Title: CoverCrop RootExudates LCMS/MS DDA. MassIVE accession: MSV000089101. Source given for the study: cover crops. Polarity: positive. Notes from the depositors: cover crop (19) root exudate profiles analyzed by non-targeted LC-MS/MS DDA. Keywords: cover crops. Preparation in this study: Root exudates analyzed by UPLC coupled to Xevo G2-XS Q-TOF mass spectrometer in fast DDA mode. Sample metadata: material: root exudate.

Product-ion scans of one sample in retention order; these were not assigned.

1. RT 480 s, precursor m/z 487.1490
99.0499 / 167
100.1129 / 1000
114.0951 / 190
148.1270 / 118
149.0289 / 380
188.1465 / 186
229.1395 / 140
243.1195 / 118
247.0630 / 213
249.0723 / 145
271.0806 / 140
281.1245 / 145
309.0750 / 177
311.2260 / 127
324.1964 / 122
328.1577 / 154
339.1570 / 824
353.0676 / 186
359.0478 / 122
367.1043 / 249
399.2222 / 131
403.2939 / 149
406.2595 / 136
428.2551 / 195
429.1315 / 331
442.2888 / 127
444.0986 / 127
487.1445 / 390

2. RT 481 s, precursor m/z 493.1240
149.0206 / 278
177.0954 / 67
189.0489 / 162
189.0591 / 104
206.1215 / 65
207.0628 / 83
215.1013 / 79
244.0075 / 71
247.0563 / 123
247.0736 / 67
247.0962 / 1000
247.1106 / 498
248.0989 / 298
265.1085 / 555
269.0803 / 79
276.1743 / 67
287.0983 / 99
291.1399 / 89
292.1580 / 85
296.1773 / 73
360.0689 / 69
363.1425 / 93
395.2441 / 228
404.2253 / 67
434.2641 / 75
453.2587 / 153
474.8015 / 67
475.2010 / 93

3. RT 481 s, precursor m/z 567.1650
95.0880 / 303
137.0541 / 348
146.9544 / 270
148.1238 / 382
149.0283 / 270
189.0547 / 416
197.1425 / 337
207.0604 / 483
209.1302 / 461
263.0978 / 1000
265.0973 / 699
265.1105 / 438
311.2136 / 483
319.1663 / 674
340.1767 / 449
344.2566 / 292
389.6530 / 303
419.2727 / 348
443.5206 / 281
443.9861 / 393
460.1969 / 596
463.1555 / 337
466.1930 / 404
472.1507 / 337
485.2318 / 449
521.3086 / 820
548.3400 / 427
550.3904 / 427

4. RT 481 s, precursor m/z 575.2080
127.0158 / 287
203.1333 / 181
207.0368 / 223
213.0822 / 181
220.1355 / 218
225.1422 / 298
242.1048 / 144
246.1355 / 431
265.1083 / 1000
281.1297 / 234
282.1379 / 218
293.1580 / 186
335.1027 / 160
337.1387 / 170
349.2184 / 154
368.9477 / 213
400.2321 / 149
421.1612 / 277
455.1632 / 287
459.2229 / 261
467.6962 / 149
471.1779 / 266
492.2551 / 170
530.3232 / 202
535.2842 / 176
547.2435 / 293
558.3182 / 234
575.2154 / 801

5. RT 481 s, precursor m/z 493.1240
73.0666 / 80
149.0259 / 268
189.0658 / 328
207.0637 / 147
208.0662 / 123
229.0492 / 128
247.0585 / 84
247.0940 / 1000
247.1030 / 485
248.1075 / 115
265.1019 / 215
265.1140 / 586
279.1252 / 78
283.2157 / 158
287.0911 / 180
287.1063 / 97
289.1458 / 93
290.0814 / 169
313.2338 / 249
313.2518 / 160
395.2378 / 177
395.2527 / 74
409.1910 / 84
413.2420 / 126
435.1110 / 167
449.2922 / 156
449.3230 / 80
485.7628 / 143

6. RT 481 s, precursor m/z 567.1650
114.0603 / 443
163.1121 / 429
175.1220 / 429
204.1493 / 529
207.0660 / 572
219.0673 / 371
263.0867 / 1000
265.0961 / 572
265.1079 / 772
303.0750 / 371
323.1471 / 371
323.1683 / 543
341.1673 / 371
363.1463 / 471
409.1364 / 371
425.1501 / 514
430.3015 / 700
465.0939 / 629
469.2784 / 457
472.2180 / 643
479.1273 / 457
479.1853 / 371
509.1618 / 514
522.2051 / 572
523.2648 / 443
531.2859 / 415
549.2454 / 586
549.3508 / 614

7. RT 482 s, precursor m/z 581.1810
99.0812 / 305
109.0841 / 442
149.0252 / 587
219.1105 / 426
220.1818 / 289
303.0658 / 305
338.1572 / 241
349.2046 / 434
367.1096 / 1000
367.1222 / 685
368.1291 / 235
369.1295 / 225
381.1931 / 249
385.1735 / 442
386.1369 / 547
437.1807 / 338
453.3500 / 225
487.2220 / 313
500.2913 / 330
509.1811 / 563
510.3871 / 249
512.6755 / 370
519.3555 / 305
525.3782 / 241
537.2257 / 265
540.1686 / 257
545.3417 / 667
549.2797 / 225

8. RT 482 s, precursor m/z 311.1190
93.0712 / 167
113.0583 / 118
119.0829 / 146
119.0901 / 129
120.0882 / 123
121.0673 / 160
121.1017 / 743
129.0688 / 136
129.0769 / 163
131.0866 / 240
135.0792 / 121
135.0892 / 304
135.1239 / 150
137.0922 / 140
147.1181 / 130
149.0889 / 172
149.0978 / 537
149.1382 / 243
159.1123 / 146
159.1194 / 220
163.1253 / 130
175.0502 / 117
177.1215 / 843
177.1332 / 1000
181.0919 / 290
205.1184 / 286
205.1275 / 641
206.1248 / 220

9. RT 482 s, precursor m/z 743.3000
149.0193 / 193
174.1033 / 193
177.1178 / 214
223.1258 / 214
254.1423 / 193
279.1045 / 248
284.2419 / 221
355.0323 / 179
361.0895 / 179
460.2300 / 248
462.1599 / 517
489.1015 / 283
514.1465 / 1000
516.1878 / 262
517.7310 / 207
554.2337 / 186
588.1804 / 290
589.4543 / 214
622.0419 / 193
629.1469 / 186
639.0488 / 269
658.2281 / 221
662.3346 / 248
663.3157 / 310
681.3903 / 228
714.8997 / 193
721.2510 / 262
734.9604 / 235

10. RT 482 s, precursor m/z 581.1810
85.0877 / 333
140.0715 / 367
142.1306 / 622
149.0253 / 657
163.0704 / 422
175.0550 / 767
197.0394 / 367
245.0837 / 367
250.1231 / 333
265.1470 / 500
282.1431 / 589
343.0442 / 333
353.1403 / 333
355.3065 / 422
357.1390 / 355
367.1241 / 1000
368.1318 / 367
379.1798 / 533
385.1479 / 465
385.1797 / 522
415.1444 / 344
434.3014 / 400
440.3542 / 344
500.1794 / 411
509.1584 / 333
523.1672 / 666
540.1977 / 322
563.3268 / 755

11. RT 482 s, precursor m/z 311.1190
91.0556 / 145
95.0894 / 112
107.0854 / 231
121.1007 / 133
121.1082 / 67
123.0484 / 59
135.0755 / 137
135.0878 / 62
135.1149 / 131
146.0755 / 80
149.0657 / 116
149.0920 / 164
149.1020 / 286
149.1325 / 90
159.1161 / 471
177.1257 / 1000
177.1377 / 335
178.1255 / 119
178.1351 / 83
184.0898 / 100
188.9980 / 73
192.1468 / 86
205.1222 / 752
211.0810 / 76
237.9758 / 63
248.1189 / 65
255.1092 / 100
256.2133 / 139

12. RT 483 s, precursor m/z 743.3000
131.0907 / 59
150.0306 / 50
223.1735 / 48
247.0891 / 55
299.0972 / 53
333.1068 / 50
345.1624 / 69
365.0052 / 55
375.1850 / 70
379.0809 / 55
384.1919 / 59
406.1815 / 78
411.2128 / 65
454.7940 / 53
501.2314 / 61
519.2285 / 74
600.0220 / 63
619.2493 / 76
620.9583 / 59
649.3071 / 67
652.0988 / 55
660.2581 / 67
663.3347 / 50
680.4260 / 82
689.4149 / 78
697.1154 / 51
702.3152 / 63
743.3107 / 1000

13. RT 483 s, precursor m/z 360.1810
55.0554 / 122
107.0873 / 78
111.0073 / 169
113.0116 / 55
129.0181 / 1000
130.0179 / 168
130.0301 / 146
131.0327 / 99
139.0004 / 312
139.0082 / 278
140.0072 / 242
140.0305 / 59
144.0761 / 76
147.1167 / 56
157.0146 / 68
159.0168 / 53
201.1062 / 116
205.1949 / 57
215.1034 / 89
233.0888 / 57
234.1455 / 61
239.0579 / 120
255.1261 / 57
296.2650 / 53
301.1522 / 55
301.2242 / 99
314.2494 / 63
319.2254 / 53

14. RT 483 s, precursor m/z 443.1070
111.1240 / 79
163.1431 / 42
189.0576 / 430
212.1396 / 50
237.0968 / 63
247.0957 / 1000
248.0981 / 118
324.0783 / 49
351.1877 / 44

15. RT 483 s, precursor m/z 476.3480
100.1087 / 571
106.0688 / 279
120.0807 / 214
152.1172 / 243
154.0977 / 236
158.0704 / 350
167.1105 / 236
196.1355 / 250
203.1521 / 214
209.0766 / 343
219.1353 / 293
225.1138 / 229
249.1505 / 236
257.0971 / 229
276.0862 / 314
279.1208 / 250
288.0850 / 293
305.1512 / 214
318.1339 / 271
359.1922 / 214
360.2325 / 300
372.1751 / 236
376.1746 / 250
415.2891 / 365
435.1057 / 1000
436.1125 / 343
441.2293 / 236
457.2905 / 286

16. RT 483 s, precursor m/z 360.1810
55.0553 / 110
101.0590 / 123
111.0084 / 300
112.0077 / 97
129.0172 / 626
129.0230 / 717
130.0194 / 321
130.0326 / 174
139.0037 / 1000
140.0082 / 194
140.0165 / 159
154.0203 / 152
157.0117 / 80
158.0237 / 84
165.0960 / 78
178.0840 / 116
186.0923 / 95
190.1102 / 72
197.0978 / 194
234.1362 / 85
237.1341 / 106
245.1488 / 68
251.1472 / 74
255.1776 / 80
255.2328 / 72
278.2244 / 80
279.1867 / 127
302.0839 / 72

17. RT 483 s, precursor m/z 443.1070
102.0878 / 48
115.0603 / 70
143.0014 / 41
180.9813 / 55
182.0856 / 62
189.0555 / 444
189.0620 / 166
190.0624 / 80
227.1070 / 52
245.1242 / 43
247.0905 / 912
247.1026 / 1000
248.1035 / 186
268.0966 / 61
280.2024 / 75
319.1249 / 46
330.3018 / 57
343.1744 / 55
361.2363 / 81
368.1884 / 54
389.2567 / 51
399.0630 / 65

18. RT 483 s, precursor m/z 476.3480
97.0307 / 283
100.1124 / 779
153.0558 / 274
165.1410 / 265
184.0245 / 548
189.0561 / 283
208.0390 / 402
208.0571 / 283
235.0917 / 248
249.1113 / 325
259.2197 / 711
268.2583 / 308
268.2767 / 342
269.2600 / 514
284.1426 / 248
298.0798 / 265
298.1163 / 334
340.1128 / 265
345.1590 / 283
348.9545 / 248
351.2492 / 291
373.1660 / 265
399.2078 / 411
435.0911 / 625
435.1122 / 469
436.1408 / 351
448.7876 / 334
476.3454 / 1000

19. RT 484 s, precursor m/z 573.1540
100.1098 / 308
189.0640 / 308
191.1271 / 256
199.0787 / 273
200.0920 / 342
206.0901 / 350
207.0583 / 402
229.0503 / 1000
265.1037 / 359
265.1581 / 333
266.1198 / 256
267.1640 / 265
268.2567 / 530
305.1360 / 367
311.1842 / 316
333.0982 / 282
351.0693 / 325
377.1290 / 325
398.2385 / 487
424.2597 / 547
425.1589 / 728
426.1653 / 393
467.2328 / 256
472.2270 / 265
480.2809 / 453
527.1647 / 273
528.3199 / 256
573.1625 / 932

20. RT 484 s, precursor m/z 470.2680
268.2645 / 1000
269.2675 / 158
313.3168 / 98
313.3297 / 111
360.0099 / 51

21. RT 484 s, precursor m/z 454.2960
268.2626 / 246
268.2741 / 79
269.2672 / 1000
270.2714 / 179
271.2699 / 70

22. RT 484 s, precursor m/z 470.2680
268.2642 / 1000
269.2674 / 132
313.3238 / 198

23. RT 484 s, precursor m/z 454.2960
268.2656 / 341
269.2667 / 1000
270.2720 / 197
271.2778 / 63

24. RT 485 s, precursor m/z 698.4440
206.0453 / 92
473.3009 / 1000
474.3064 / 199

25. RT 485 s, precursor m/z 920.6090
268.2670 / 56
451.3076 / 13
451.3195 / 32
452.3253 / 22
473.3042 / 44
627.2583 / 20
628.2621 / 9
695.4495 / 220
695.9285 / 19
695.9590 / 107
696.4448 / 41
696.9446 / 57
920.6039 / 1000

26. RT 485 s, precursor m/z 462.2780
268.2630 / 1000
269.2708 / 135
313.3247 / 89

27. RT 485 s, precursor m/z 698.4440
206.0494 / 110
268.2628 / 47
473.3016 / 1000
474.3067 / 207
475.3090 / 64

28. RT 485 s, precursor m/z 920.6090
209.1222 / 21
268.2621 / 96
268.2735 / 66
399.1997 / 19
421.7649 / 17
451.3125 / 48
464.3112 / 15
473.3081 / 31
492.2681 / 15
532.2811 / 16
557.4496 / 27
567.9589 / 17
607.1766 / 14
610.2084 / 14
627.2854 / 19
662.2093 / 14
695.4498 / 220
695.9477 / 189
696.4477 / 71
696.4825 / 19
696.9578 / 39
823.3775 / 24
867.8832 / 21
883.4596 / 19
884.4866 / 14
903.7355 / 15
903.9238 / 17
920.6025 / 1000

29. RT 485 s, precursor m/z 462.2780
167.1129 / 41
268.2649 / 1000
269.2670 / 188
313.3234 / 106

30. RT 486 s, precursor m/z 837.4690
206.0459 / 83
207.0522 / 40
265.1140 / 32
328.2323 / 35
411.1968 / 33
473.3014 / 792
474.3093 / 79
493.2847 / 38
591.7543 / 38
785.4186 / 37
837.4703 / 1000

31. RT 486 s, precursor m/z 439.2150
96.0863 / 140
101.1144 / 175
121.0729 / 216
155.1495 / 216
187.1524 / 362
215.0441 / 140
224.1438 / 170
225.1626 / 398
236.2061 / 181
261.1439 / 240
268.2580 / 199
268.2652 / 447
269.2625 / 146
282.0854 / 263
285.7376 / 216
312.2124 / 210
320.2924 / 146
325.1206 / 175
327.1435 / 614
335.1688 / 158
339.2403 / 421
371.1379 / 175
372.1591 / 257
398.2423 / 351
399.2026 / 1000
404.2757 / 228
421.1567 / 316
427.1861 / 170

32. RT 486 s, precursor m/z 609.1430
99.0844 / 612
112.0469 / 448
127.0774 / 552
207.0609 / 752
207.0708 / 388
223.1371 / 537
229.0434 / 612
241.0614 / 642
247.0629 / 522
247.1062 / 627
248.1609 / 910
271.1412 / 522
330.1178 / 567
339.2878 / 403
363.1464 / 657
393.6649 / 492
395.0722 / 955
396.0983 / 522
404.2727 / 492
459.2259 / 477
461.2596 / 463
468.7812 / 418
475.2709 / 477
485.9596 / 448
523.2942 / 1000
531.2786 / 448
569.1888 / 477
600.3332 / 537

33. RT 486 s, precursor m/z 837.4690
410.3197 / 49
473.3067 / 1000
474.3061 / 64
572.1405 / 58
667.1964 / 54
797.8565 / 62
837.4799 / 429

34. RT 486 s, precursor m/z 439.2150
81.0774 / 191
94.0348 / 184
95.0882 / 243
105.0664 / 265
120.0780 / 191
142.1610 / 206
159.0963 / 515
175.0984 / 258
198.1452 / 317
211.0602 / 199
226.0833 / 177
227.0574 / 331
238.1783 / 236
268.2762 / 567
269.1149 / 184
283.1251 / 488
293.1966 / 383
298.1403 / 317
327.1468 / 442
332.2082 / 206
358.1419 / 243
375.2100 / 464
375.2913 / 302
398.1708 / 191
399.1984 / 1000
399.2409 / 206
399.3475 / 191
439.2165 / 704

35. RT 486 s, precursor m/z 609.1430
133.1011 / 339
160.0567 / 496
189.0530 / 292
207.0636 / 292
210.0846 / 307
219.0802 / 583
229.0458 / 1000
247.0978 / 390
247.1084 / 384
265.1031 / 457
265.1142 / 260
294.0843 / 276
307.0976 / 268
336.1361 / 236
343.1711 / 236
368.3206 / 292
395.0719 / 528
425.2138 / 307
454.1623 / 540
457.2649 / 260
505.1237 / 331
544.8613 / 339
545.3369 / 528
581.1788 / 575
582.1754 / 386
591.2037 / 402
600.8426 / 607
603.9833 / 276

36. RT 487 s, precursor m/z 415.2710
144.0952 / 614
149.0323 / 343
170.1214 / 457
186.0093 / 343
189.0575 / 400
211.1494 / 357
218.0346 / 343
224.1133 / 343
241.1640 / 400
242.1532 / 343
243.1176 / 414
261.0980 / 357
274.1228 / 1000
275.1306 / 771
280.9737 / 343
291.1576 / 357
298.0381 / 585
298.1436 / 357
313.1448 / 343
316.0981 / 343
316.1656 / 657
327.2992 / 357
339.1678 / 400
349.1131 / 572
359.6789 / 343
375.1338 / 457
375.2149 / 572
415.2727 / 871

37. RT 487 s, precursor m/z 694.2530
116.0733 / 47
130.0870 / 47
149.0290 / 53
199.1035 / 62
207.0666 / 91
247.0969 / 60
265.1069 / 581
315.3347 / 61
332.1674 / 62
355.0770 / 74
413.1325 / 194
413.1693 / 92
435.1422 / 51
451.2220 / 55
471.1652 / 1000
472.1642 / 55
496.8474 / 55
526.2248 / 47
528.3409 / 47
540.3133 / 53
541.8188 / 62
547.2496 / 64
578.2501 / 79
601.2004 / 95
609.1843 / 51
659.2515 / 55
675.8002 / 82
694.2577 / 75

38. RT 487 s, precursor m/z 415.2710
84.9588 / 448
112.1149 / 539
119.0842 / 373
121.1067 / 672
149.0272 / 806
163.1132 / 388
189.0506 / 522
231.1886 / 373
244.1095 / 597
248.1400 / 627
287.8177 / 433
292.1973 / 403
299.0359 / 552
301.1770 / 418
301.7111 / 792
318.1703 / 388
322.9017 / 1000
332.7769 / 493
333.2496 / 597
334.8417 / 657
337.0287 / 418
359.2764 / 388
359.3678 / 1000
369.1779 / 463
374.2422 / 433
375.2039 / 418
375.2191 / 700
415.2724 / 418

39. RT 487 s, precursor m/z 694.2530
149.0244 / 244
171.0608 / 59
171.0714 / 107
189.0862 / 123
207.0604 / 171
207.0717 / 117
247.1084 / 56
265.1072 / 688
265.1208 / 153
297.0449 / 88
324.7563 / 51
352.0760 / 51
355.0882 / 107
413.1152 / 68
413.1287 / 163
471.1638 / 1000
472.1676 / 207
473.1775 / 75
531.1697 / 66
558.3678 / 63
593.2289 / 137
601.2001 / 61
622.3694 / 60
659.1698 / 111
659.2347 / 156
659.2623 / 90
677.4084 / 48
694.2571 / 69

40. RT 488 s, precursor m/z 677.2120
149.0255 / 52
207.0669 / 118
265.1074 / 1000
266.1116 / 164

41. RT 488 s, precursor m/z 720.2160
140.0708 / 14
149.0206 / 45
150.0306 / 16
207.0632 / 43
208.0847 / 28
222.0904 / 14
229.0524 / 15
265.1080 / 32
267.1090 / 35
267.1251 / 36
268.1180 / 21
307.1153 / 17
400.2307 / 18
407.7899 / 22
410.1020 / 18
435.1195 / 17
439.0157 / 22
441.1754 / 17
516.2833 / 19
596.4087 / 16
638.2590 / 19
645.3400 / 17
649.6959 / 44
676.3277 / 18
690.4473 / 15
692.4375 / 16
702.3684 / 29
720.2256 / 1000

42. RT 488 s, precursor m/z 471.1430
99.0409 / 101
107.0976 / 94
133.0302 / 118
149.0233 / 506
166.1250 / 87
185.1221 / 75
189.0540 / 92
207.0686 / 1000
224.9991 / 113
225.0234 / 80
230.1136 / 87
243.1738 / 137
244.2033 / 87
263.1227 / 72
281.0999 / 77
297.0407 / 125
304.1875 / 82
311.1180 / 84
329.2190 / 80
337.0635 / 94
368.1742 / 89
411.1415 / 80
411.2413 / 75
413.1241 / 253
427.1760 / 104
431.0476 / 72
431.2031 / 178
436.2718 / 84

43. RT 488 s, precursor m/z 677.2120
149.0250 / 102
207.0631 / 123
207.0742 / 71
265.1070 / 1000
266.1111 / 60

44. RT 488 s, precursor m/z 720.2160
149.0154 / 37
149.0221 / 20
198.0571 / 27
265.1046 / 21
265.1140 / 42
266.1152 / 28
267.1080 / 38
268.1230 / 26
391.1234 / 21
396.0712 / 19
402.1440 / 38
409.1676 / 26
454.1103 / 21
460.2674 / 30
462.2062 / 21
506.1654 / 30
515.2531 / 19
537.4148 / 27
538.2982 / 65
600.7845 / 40
617.2194 / 37
620.3142 / 21
622.2007 / 40
662.1776 / 35
663.1732 / 21
671.4114 / 22
675.1483 / 28
720.2184 / 1000

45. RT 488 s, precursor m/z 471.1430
143.0315 / 88
143.0379 / 109
145.0459 / 155
149.0226 / 1000
150.0264 / 61
151.0799 / 55
162.0686 / 59
189.0540 / 129
189.0683 / 74
207.0661 / 468
208.0726 / 110
218.1588 / 59
225.0165 / 55
237.1778 / 61
247.0939 / 102
263.1024 / 68
265.1144 / 250
269.2041 / 176
297.0336 / 190
299.1811 / 87
322.1718 / 59
324.2111 / 55
355.0857 / 360
408.2948 / 59
411.2024 / 189
428.1705 / 81
453.2119 / 93
457.2632 / 61

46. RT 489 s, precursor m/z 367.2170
119.0887 / 494
121.1000 / 354
123.0130 / 469
132.0236 / 1000
133.0659 / 494
136.0708 / 367
137.0610 / 608
137.0978 / 532
143.0927 / 430
149.0259 / 547
158.0515 / 481
188.1525 / 481
193.0881 / 595
203.1843 / 481
204.9841 / 835
205.1622 / 392
207.1001 / 430
226.0283 / 418
235.1692 / 405
247.1729 / 494
273.1066 / 494
285.1691 / 418
287.1273 / 367
292.6803 / 469
309.1786 / 696
310.2007 / 405
310.2442 / 443
321.1681 / 430

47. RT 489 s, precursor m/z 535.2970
94.0657 / 500
105.0759 / 866
159.1221 / 577
207.0558 / 708
218.1125 / 558
298.1061 / 577
351.1812 / 462
358.2209 / 500
359.0769 / 635
365.1312 / 577
375.1666 / 577
385.8338 / 462
389.2097 / 558
400.6815 / 500
412.1162 / 596
415.2631 / 481
420.1806 / 481
448.6819 / 539
456.2922 / 481
459.2665 / 462
472.3197 / 693
473.8098 / 827
489.2867 / 1000
493.2862 / 500
494.1396 / 481
495.2563 / 788
515.1587 / 462
516.3100 / 962

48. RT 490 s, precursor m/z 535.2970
163.0934 / 182
168.1793 / 176
174.0913 / 160
189.0539 / 396
247.1403 / 182
260.0232 / 198
263.1721 / 171
282.1481 / 155
284.1653 / 198
303.1682 / 305
311.3218 / 230
331.0454 / 171
342.0685 / 155
361.1042 / 160
373.1129 / 176
377.2356 / 176
383.0661 / 310
387.2394 / 192
404.2043 / 171
428.2139 / 241
446.3241 / 219
454.3589 / 444
465.2305 / 422
476.2880 / 235
492.2984 / 374
495.3363 / 176
507.2460 / 182
535.3013 / 1000

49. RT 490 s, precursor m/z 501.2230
98.1048 / 379
103.0772 / 322
133.1010 / 402
148.0859 / 460
228.1560 / 391
229.1471 / 322
232.1256 / 322
235.1027 / 1000
247.0728 / 402
255.2120 / 414
297.0988 / 724
309.1133 / 540
344.1041 / 322
357.1203 / 402
379.1313 / 793
383.1335 / 724
383.1642 / 448
389.1350 / 379
398.2079 / 793
401.2448 / 379
413.2202 / 460
415.1784 / 345
417.2285 / 517
423.2232 / 598
437.2415 / 322
448.2054 / 471
455.2366 / 437
461.1307 / 437

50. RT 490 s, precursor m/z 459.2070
93.0758 / 543
121.0695 / 492
149.0287 / 729
175.1017 / 475
189.0279 / 492
201.0947 / 526
204.9460 / 526
214.0889 / 916
225.0444 / 780
245.0813 / 543
247.1699 / 424
291.2538 / 424
297.1630 / 593
330.9701 / 865
331.1103 / 729
331.1934 / 593
332.2042 / 627
358.2161 / 424
360.1536 / 526
379.1127 / 729
399.2246 / 1000
413.2704 / 424
415.1400 / 543
418.0761 / 508
418.2050 / 508
419.1733 / 458
433.4670 / 475
437.2063 / 678

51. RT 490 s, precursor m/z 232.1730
55.0539 / 48
78.0328 / 50
91.0583 / 262
94.0654 / 1000
95.0714 / 211
103.0578 / 68
108.0799 / 60
115.0576 / 60
119.0854 / 50
127.0012 / 53
131.0823 / 136
133.0967 / 53
135.0764 / 63
135.0856 / 201
143.0399 / 96
148.0895 / 68
150.1298 / 50
150.9705 / 118
160.1142 / 60
171.1080 / 60
176.1396 / 96
189.0710 / 53
202.0503 / 50
215.0809 / 101
216.0841 / 60
217.1594 / 161
218.0863 / 76
221.0946 / 65
